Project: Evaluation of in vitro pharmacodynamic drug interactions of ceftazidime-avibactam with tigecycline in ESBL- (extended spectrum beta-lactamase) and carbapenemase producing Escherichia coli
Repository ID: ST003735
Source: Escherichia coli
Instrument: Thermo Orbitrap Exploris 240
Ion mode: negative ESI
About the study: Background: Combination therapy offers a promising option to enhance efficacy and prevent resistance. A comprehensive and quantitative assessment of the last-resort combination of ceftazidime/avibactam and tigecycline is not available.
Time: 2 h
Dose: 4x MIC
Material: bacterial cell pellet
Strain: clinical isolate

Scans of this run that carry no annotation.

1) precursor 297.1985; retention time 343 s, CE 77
mass	rel_int
80.1071	54
137.1047	999
222.2130	61
224.8460	75

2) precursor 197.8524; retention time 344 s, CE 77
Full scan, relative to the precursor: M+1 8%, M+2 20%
mass	rel_int
45.9936	26
61.9885	999
197.8534	34

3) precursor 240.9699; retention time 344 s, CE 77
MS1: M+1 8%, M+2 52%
mass	rel_int
59.0139	999
146.0433	59
221.9032	66

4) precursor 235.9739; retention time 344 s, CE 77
mass	rel_int
59.0139	999
105.9837	84
177.1223	95

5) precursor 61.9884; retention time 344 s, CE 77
mass	rel_int
45.9936	61
61.9885	999

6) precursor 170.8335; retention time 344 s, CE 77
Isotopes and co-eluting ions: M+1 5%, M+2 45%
mass	rel_int
53.0613	46
78.2193	37
78.5290	45
124.6264	36
131.2467	39
170.8337	999

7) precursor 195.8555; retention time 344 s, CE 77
mass	rel_int
45.9936	32
61.9885	999
195.8556	37

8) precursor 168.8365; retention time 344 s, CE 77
mass	rel_int
40.9118	51
55.0634	53
64.0053	63
168.8367	999

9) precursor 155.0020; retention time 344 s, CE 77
mass	rel_int
41.9987	249
49.9150	69
58.4048	70
65.4351	64
84.4639	78
104.6202	67
111.0203	999

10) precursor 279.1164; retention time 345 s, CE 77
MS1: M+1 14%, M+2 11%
mass	rel_int
53.0076	98
59.0141	115
137.1046	999
210.1449	104
225.0271	91
279.1174	118

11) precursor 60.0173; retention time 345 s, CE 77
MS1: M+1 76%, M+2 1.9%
mass	rel_int
60.0173	999

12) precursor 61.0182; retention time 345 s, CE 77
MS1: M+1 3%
mass	rel_int
61.0182	999

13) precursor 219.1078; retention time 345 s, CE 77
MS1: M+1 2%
mass	rel_int
59.0141	53
61.9932	25
117.9990	25
137.1048	999
175.2107	27

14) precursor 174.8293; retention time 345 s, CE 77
mass	rel_int
52.3065	93
152.7999	96
174.8287	999

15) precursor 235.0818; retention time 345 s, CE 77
mass	rel_int
59.0141	869
60.0677	101
82.4919	105
137.1049	999

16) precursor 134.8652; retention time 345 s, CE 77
mass	rel_int
60.9822	18
90.9807	20
134.8656	999

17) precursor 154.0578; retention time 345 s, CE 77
mass	rel_int
47.9995	999
58.9388	89
59.9644	89
108.0512	103

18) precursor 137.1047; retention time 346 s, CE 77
mass	rel_int
136.8630	26
137.0693	5
137.1048	999
137.1327	8
137.1482	5

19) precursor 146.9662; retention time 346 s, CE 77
mass	rel_int
45.9936	43
61.9885	999

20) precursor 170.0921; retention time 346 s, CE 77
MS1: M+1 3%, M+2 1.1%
mass	rel_int
72.0093	460
109.0761	145
153.0656	999
170.0922	781

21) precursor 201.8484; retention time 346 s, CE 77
mass	rel_int
59.0140	677
61.9885	999
150.0069	56

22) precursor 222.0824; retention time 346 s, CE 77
mass	rel_int
49.7373	63
54.5657	66
61.9885	999
123.9022	363
162.5378	66

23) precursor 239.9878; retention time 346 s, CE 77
mass	rel_int
83.9722	318
111.0203	999
122.0585	304
218.2323	321

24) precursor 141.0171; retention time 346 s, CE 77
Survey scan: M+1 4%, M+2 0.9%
mass	rel_int
59.0139	999

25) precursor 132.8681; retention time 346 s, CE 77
mass	rel_int
52.0503	18
63.2391	20
70.4147	19
80.0580	21
95.2805	21
130.7141	20
132.8681	999

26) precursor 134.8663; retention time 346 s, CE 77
mass	rel_int
46.0527	15
48.9786	16
52.0024	20
83.8696	17
95.0817	19
102.9637	17
134.8656	999

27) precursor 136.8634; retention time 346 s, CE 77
mass	rel_int
46.0016	154
136.8632	999

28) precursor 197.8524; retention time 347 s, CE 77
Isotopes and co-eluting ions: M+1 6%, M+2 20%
mass	rel_int
45.9936	22
55.5144	22
61.9885	999

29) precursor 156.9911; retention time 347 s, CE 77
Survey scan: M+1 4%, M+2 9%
mass	rel_int
41.5009	58
59.0140	999
112.9229	67

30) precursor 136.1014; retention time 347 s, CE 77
mass	rel_int
45.0408	42
136.1010	999

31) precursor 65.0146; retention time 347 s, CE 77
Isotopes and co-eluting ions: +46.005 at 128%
mass	rel_int
65.0147	999

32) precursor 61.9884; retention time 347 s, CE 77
mass	rel_int
45.9935	64
61.9885	999

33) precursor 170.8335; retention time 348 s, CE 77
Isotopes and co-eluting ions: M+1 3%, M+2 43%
mass	rel_int
57.6434	102
71.2294	85
170.8336	999

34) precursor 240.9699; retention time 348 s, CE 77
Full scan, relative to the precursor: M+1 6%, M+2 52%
mass	rel_int
58.3529	51
59.0139	999
77.3137	48
87.1801	43
114.8244	46
127.3693	47
178.1199	47

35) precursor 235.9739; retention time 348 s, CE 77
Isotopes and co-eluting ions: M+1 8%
mass	rel_int
59.0139	999
72.9800	89
152.1739	82

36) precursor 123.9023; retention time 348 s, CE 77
mass	rel_int
41.0146	59
90.7064	55
94.0303	54
95.5923	54
123.9022	999

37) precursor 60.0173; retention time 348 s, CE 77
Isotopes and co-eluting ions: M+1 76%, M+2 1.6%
mass	rel_int
60.0173	999

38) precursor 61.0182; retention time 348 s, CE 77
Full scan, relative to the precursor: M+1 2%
mass	rel_int
51.0419	5
61.0182	999

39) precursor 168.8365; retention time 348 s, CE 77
mass	rel_int
42.1020	111
43.0937	115
46.3133	134
56.9724	122
61.7054	127
66.3078	113
92.6170	124
105.1292	148
108.2342	119
168.8370	999

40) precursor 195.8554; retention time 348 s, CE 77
mass	rel_int
61.9885	999
66.5424	54
82.8926	56
114.7582	55
117.7169	52

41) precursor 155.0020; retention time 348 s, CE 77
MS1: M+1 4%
mass	rel_int
41.9986	346
49.5021	203
67.4313	207
111.0198	999

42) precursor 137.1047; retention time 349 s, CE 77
mass	rel_int
136.8631	45
137.0764	8
137.1048	999
137.1269	10

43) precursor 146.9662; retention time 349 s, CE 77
mass	rel_int
45.9936	48
61.9885	999

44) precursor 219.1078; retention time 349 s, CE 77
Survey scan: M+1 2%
mass	rel_int
121.8449	79
137.1048	999
150.0913	78

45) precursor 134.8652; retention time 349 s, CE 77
mass	rel_int
55.1208	15
57.2579	18
92.9989	16
134.8657	999

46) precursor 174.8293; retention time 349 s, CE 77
mass	rel_int
45.5618	544
49.4539	675
72.5567	556
79.0140	567
91.8867	598
97.7638	573
174.8288	999

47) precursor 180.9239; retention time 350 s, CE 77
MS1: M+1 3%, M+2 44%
mass	rel_int
45.8931	137
55.2021	123
74.3950	116
77.5119	125
83.0255	999
94.9888	136
111.5175	124
128.4967	141
180.9247	197

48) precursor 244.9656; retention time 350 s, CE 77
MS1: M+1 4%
mass	rel_int
59.0139	999
65.9602	133
131.2996	126
179.8886	115

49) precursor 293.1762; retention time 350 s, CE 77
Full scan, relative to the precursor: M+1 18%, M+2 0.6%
mass	rel_int
192.1161	58
220.1474	563
221.1550	999
236.1054	566
293.1787	51

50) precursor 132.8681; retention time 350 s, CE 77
mass	rel_int
42.5103	16
46.2182	15
53.2238	18
55.8871	17
59.3117	18
94.9442	16
115.4639	16
132.8681	999

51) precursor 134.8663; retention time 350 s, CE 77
mass	rel_int
48.0248	14
92.0258	16
134.8656	999

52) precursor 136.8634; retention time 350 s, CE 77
mass	rel_int
46.0016	108
136.8632	999

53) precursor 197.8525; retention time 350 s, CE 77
mass	rel_int
61.9885	999
109.2949	380
146.3278	365

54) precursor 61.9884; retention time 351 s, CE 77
mass	rel_int
45.9936	66
61.9885	999

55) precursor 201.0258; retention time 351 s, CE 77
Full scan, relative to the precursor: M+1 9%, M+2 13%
mass	rel_int
59.0140	999
157.0363	69
201.0248	56

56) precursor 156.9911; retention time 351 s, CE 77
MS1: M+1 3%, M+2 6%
mass	rel_int
57.6392	72
59.0140	999
88.2345	61

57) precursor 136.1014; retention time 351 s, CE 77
mass	rel_int
46.6010	100
67.1846	79
72.5314	85
136.1006	999

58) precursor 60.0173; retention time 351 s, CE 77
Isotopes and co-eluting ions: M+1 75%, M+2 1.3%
mass	rel_int
60.0173	999

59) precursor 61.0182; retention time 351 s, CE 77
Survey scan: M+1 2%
mass	rel_int
61.0182	999

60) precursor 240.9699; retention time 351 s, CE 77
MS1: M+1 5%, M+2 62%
mass	rel_int
53.0846	49
59.0139	999
65.9020	49
164.8199	51

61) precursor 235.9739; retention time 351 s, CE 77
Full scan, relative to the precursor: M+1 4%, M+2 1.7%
mass	rel_int
51.9661	69
59.0139	999
133.1119	78
177.0917	85

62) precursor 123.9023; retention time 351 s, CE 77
mass	rel_int
41.9663	57
67.4739	55
85.7233	62
123.9022	999

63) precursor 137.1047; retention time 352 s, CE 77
mass	rel_int
88.0803	6
90.0961	5
137.1048	999

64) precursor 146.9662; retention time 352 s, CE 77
mass	rel_int
44.9985	37
45.9936	46
55.9797	30
56.0284	29
60.0343	30
61.9885	999
71.0503	158

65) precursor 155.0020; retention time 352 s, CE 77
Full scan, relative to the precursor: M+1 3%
mass	rel_int
64.9913	735
92.9053	689
111.0207	999

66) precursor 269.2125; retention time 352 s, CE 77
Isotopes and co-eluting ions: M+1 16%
mass	rel_int
72.7073	250
269.2130	999

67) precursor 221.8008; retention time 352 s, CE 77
mass	rel_int
61.9886	308
123.9024	999
186.0725	88
221.8011	105

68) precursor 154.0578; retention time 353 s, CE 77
mass	rel_int
47.9995	999
63.0179	29
109.8790	31
109.8888	33

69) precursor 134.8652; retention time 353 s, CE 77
mass	rel_int
44.6630	14
70.6214	14
72.6130	13
134.8656	999

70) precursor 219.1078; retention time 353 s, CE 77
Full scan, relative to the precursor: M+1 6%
mass	rel_int
59.0139	183
62.8028	173
66.4863	150
67.1366	158
72.0591	155
137.1056	999

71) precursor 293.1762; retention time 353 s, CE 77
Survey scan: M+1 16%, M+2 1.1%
mass	rel_int
71.0143	57
192.1160	101
220.1473	540
221.1549	999
236.1051	596
259.9890	31

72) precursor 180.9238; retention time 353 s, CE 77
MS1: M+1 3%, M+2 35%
mass	rel_int
41.0147	185
45.9370	95
83.0253	999
112.9223	118
129.1615	95
180.9241	231

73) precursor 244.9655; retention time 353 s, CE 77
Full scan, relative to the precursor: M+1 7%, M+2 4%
mass	rel_int
52.4884	138
53.4725	148
58.3703	152
59.0139	999
59.2865	133
62.5468	156

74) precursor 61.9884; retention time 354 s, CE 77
mass	rel_int
45.9935	69
61.9885	999

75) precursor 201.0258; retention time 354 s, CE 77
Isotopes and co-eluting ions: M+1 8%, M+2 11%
mass	rel_int
59.0140	999
157.0363	42
201.0250	55

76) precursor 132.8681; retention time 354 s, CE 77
mass	rel_int
71.6357	13
73.1896	13
132.8682	999

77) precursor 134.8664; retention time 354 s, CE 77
mass	rel_int
73.9519	15
96.9413	15
109.1879	14
134.8657	999

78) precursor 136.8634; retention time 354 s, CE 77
mass	rel_int
46.0016	53
90.0958	53
136.8633	999

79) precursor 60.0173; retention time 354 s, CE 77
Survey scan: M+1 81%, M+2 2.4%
mass	rel_int
60.0173	999

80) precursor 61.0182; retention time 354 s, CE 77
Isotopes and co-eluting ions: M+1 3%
mass	rel_int
61.0182	999

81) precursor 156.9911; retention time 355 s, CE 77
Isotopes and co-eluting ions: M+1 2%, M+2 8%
mass	rel_int
59.0140	999
67.5859	53
81.5756	62
82.7942	62
146.2367	49

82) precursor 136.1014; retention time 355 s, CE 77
mass	rel_int
43.2899	117
64.0624	112
64.4965	131
76.6244	107
79.5369	121
101.5000	114
113.8024	103
136.1006	999

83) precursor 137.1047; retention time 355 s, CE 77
mass	rel_int
90.0953	5
137.1048	999

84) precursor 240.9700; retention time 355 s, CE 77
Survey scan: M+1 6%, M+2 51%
mass	rel_int
59.0139	999
63.6606	35
66.6408	38
73.8112	43
75.6016	39
109.7200	40

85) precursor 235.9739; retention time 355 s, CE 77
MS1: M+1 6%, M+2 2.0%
mass	rel_int
59.0139	999
82.8884	72
115.0821	68
148.0533	72
181.1342	63
192.1162	165

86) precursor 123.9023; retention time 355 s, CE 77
mass	rel_int
48.0398	62
54.5109	67
123.9022	999

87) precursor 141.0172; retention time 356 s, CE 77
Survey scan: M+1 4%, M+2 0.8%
mass	rel_int
59.0140	999

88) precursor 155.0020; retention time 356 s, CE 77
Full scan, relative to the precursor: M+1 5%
mass	rel_int
41.9987	849
43.3686	841
45.7593	691
47.4600	967
56.9725	798
69.6038	708
104.7904	999

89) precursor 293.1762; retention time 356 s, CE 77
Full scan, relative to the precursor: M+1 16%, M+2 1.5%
mass	rel_int
71.0141	46
192.1167	77
193.1601	77
200.7701	29
220.1467	498
221.1550	999
236.1055	575

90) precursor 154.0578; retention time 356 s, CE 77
mass	rel_int
47.9995	999
63.2194	22
99.1931	21
154.0575	31

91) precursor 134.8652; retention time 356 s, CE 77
mass	rel_int
59.0314	13
85.0718	15
107.0421	19
134.8657	999
